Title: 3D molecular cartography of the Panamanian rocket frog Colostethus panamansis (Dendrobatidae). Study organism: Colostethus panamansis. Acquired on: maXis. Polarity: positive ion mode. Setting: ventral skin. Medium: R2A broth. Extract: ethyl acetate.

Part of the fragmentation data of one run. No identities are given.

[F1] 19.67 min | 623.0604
- 331.953=177
- 393.968=229
- 413.977=174
- 415.972=168
- 455.987=205
- 475.992=315
- 477.990=423
- 540.005=999
- 541.005=140
- 558.014=347

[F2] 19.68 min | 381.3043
- 112.076=178
- 126.089=215
- 180.106=180
- 225.161=176
- 234.114=260
- 235.118=157
- 279.167=214
- 291.170=709
- 322.208=162
- 336.224=999

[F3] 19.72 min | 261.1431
- 113.968=489
- 124.045=452
- 129.051=484
- 133.106=447
- 136.077=441
- 167.068=999
- 197.026=627
- 218.188=712
- 245.055=547
- 259.203=537

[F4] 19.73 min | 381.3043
- 112.076=339
- 126.089=393
- 177.039=163
- 178.083=214
- 234.109=358
- 279.169=296
- 291.170=874
- 292.177=220
- 336.226=999
- 337.233=198

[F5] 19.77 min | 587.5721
- 103.126=842
- 139.039=719
- 159.008=657
- 163.113=821
- 235.111=719
- 347.229=719
- 380.995=725
- 463.267=664
- 558.013=958
- 559.008=999

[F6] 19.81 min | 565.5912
- 281.301=162
- 282.279=936
- 283.278=106
- 299.309=235
- 309.328=102
- 310.310=999
- 311.312=224
- 327.342=264
- 477.216=81
- 563.367=112

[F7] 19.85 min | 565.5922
- 211.130=94
- 281.296=213
- 282.279=999
- 283.282=117
- 299.308=141
- 300.308=125
- 309.328=219
- 310.311=888
- 311.311=217
- 327.338=178

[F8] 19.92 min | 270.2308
- 98.059=124
- 115.072=86
- 140.107=105
- 167.117=150
- 168.100=288
- 207.146=217
- 210.113=101
- 225.158=999
- 226.143=299
- 229.141=90

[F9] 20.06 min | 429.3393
- 103.017=330
- 141.083=289
- 158.966=558
- 204.019=274
- 226.947=302
- 319.051=325
- 371.172=315
- 382.189=279
- 387.196=366
- 427.290=999

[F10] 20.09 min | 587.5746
- 123.038=422
- 132.986=419
- 135.003=466
- 251.033=999
- 287.149=481
- 305.245=422
- 315.188=496
- 336.169=459
- 340.940=448
- 519.002=463

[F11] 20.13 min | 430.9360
- 131.005=97
- 137.073=114
- 158.964=999
- 162.050=95
- 221.157=132
- 226.951=408
- 227.026=114
- 428.305=379
- 429.246=114
- 429.321=344

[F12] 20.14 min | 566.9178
- 158.965=867
- 226.951=999
- 228.956=88
- 251.035=170
- 281.297=148
- 282.279=364
- 283.283=140
- 310.320=134
- 311.323=115
- 564.394=93

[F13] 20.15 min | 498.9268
- 121.104=49
- 158.963=999
- 164.991=48
- 226.951=992
- 228.958=47
- 237.114=57
- 243.016=53
- 251.031=67
- 294.940=44
- 437.222=59

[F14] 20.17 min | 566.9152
- 158.963=682
- 176.054=51
- 226.953=999
- 251.029=45
- 282.278=231
- 283.285=57
- 294.943=50
- 310.320=62
- 327.334=46
- 544.377=50

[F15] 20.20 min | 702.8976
- 158.964=265
- 162.036=27
- 176.065=34
- 226.952=999
- 227.955=55
- 228.959=30
- 362.926=178
- 420.885=29
- 430.913=69
- 450.960=24

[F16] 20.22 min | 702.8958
- 158.964=193
- 216.922=30
- 226.951=999
- 227.954=42
- 246.994=23
- 292.961=22
- 294.936=60
- 362.925=158
- 430.908=38
- 699.980=21

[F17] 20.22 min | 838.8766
- 158.963=185
- 226.952=999
- 227.952=54
- 294.936=78
- 362.926=486
- 377.247=47
- 430.913=292
- 498.905=77
- 566.880=56
- 634.877=41

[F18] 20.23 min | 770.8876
- 135.003=26
- 158.965=76
- 216.919=24
- 226.951=999
- 294.935=102
- 362.928=199
- 430.913=126

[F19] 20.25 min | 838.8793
- 158.962=59
- 226.951=999
- 227.953=35
- 251.032=37
- 294.940=107
- 362.924=415
- 430.915=342
- 498.900=127
- 566.875=35

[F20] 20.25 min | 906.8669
- 158.964=68
- 226.952=999
- 294.938=157
- 362.925=765
- 363.925=81
- 430.910=566
- 431.914=115
- 498.901=181
- 566.887=126
- 634.880=65

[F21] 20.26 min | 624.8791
- 158.965=64
- 216.924=72
- 218.919=45
- 226.949=119
- 393.974=33
- 477.994=60
- 540.004=90
- 558.021=37
- 622.031=999
- 623.038=163

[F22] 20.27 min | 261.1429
- 136.091=565
- 137.053=999
- 149.066=782
- 154.076=790
- 161.109=704
- 166.063=534
- 215.119=697
- 232.123=658
- 238.242=836
- 259.102=612

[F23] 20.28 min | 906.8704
- 158.962=51
- 226.950=999
- 227.954=50
- 294.939=119
- 362.925=536
- 363.929=53
- 430.915=676
- 498.904=238
- 566.892=156
- 634.872=65

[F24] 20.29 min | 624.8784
- 158.964=92
- 216.924=69
- 218.921=35
- 226.951=138
- 455.990=31
- 477.981=47
- 540.005=102
- 558.022=46
- 622.029=999
- 623.034=135

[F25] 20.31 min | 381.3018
- 126.091=178
- 180.102=203
- 225.159=290
- 234.112=499
- 236.122=173
- 279.170=331
- 291.170=999
- 292.176=139
- 336.227=984
- 337.235=215

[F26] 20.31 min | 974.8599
- 216.924=68
- 226.952=999
- 227.951=92
- 251.033=94
- 362.926=625
- 430.911=678
- 498.905=172
- 566.886=178
- 634.877=130
- 702.875=94

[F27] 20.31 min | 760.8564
- 158.964=232
- 200.947=90
- 216.922=614
- 218.921=121
- 226.950=999
- 352.897=361
- 354.891=115
- 362.927=177
- 420.885=138
- 430.918=110

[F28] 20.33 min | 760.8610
- 149.100=73
- 158.965=145
- 216.921=415
- 226.950=999
- 352.895=342
- 354.892=149
- 362.928=158
- 420.885=162
- 420.987=68
- 430.902=114

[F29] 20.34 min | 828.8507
- 158.964=238
- 216.924=318
- 218.923=172
- 226.951=999
- 352.899=401
- 354.883=79
- 362.932=164
- 420.883=282
- 430.888=122
- 430.917=183

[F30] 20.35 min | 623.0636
- 158.963=231
- 216.924=397
- 226.954=398
- 393.968=187
- 413.978=199
- 455.989=224
- 475.998=330
- 477.987=374
- 540.005=999
- 558.014=539
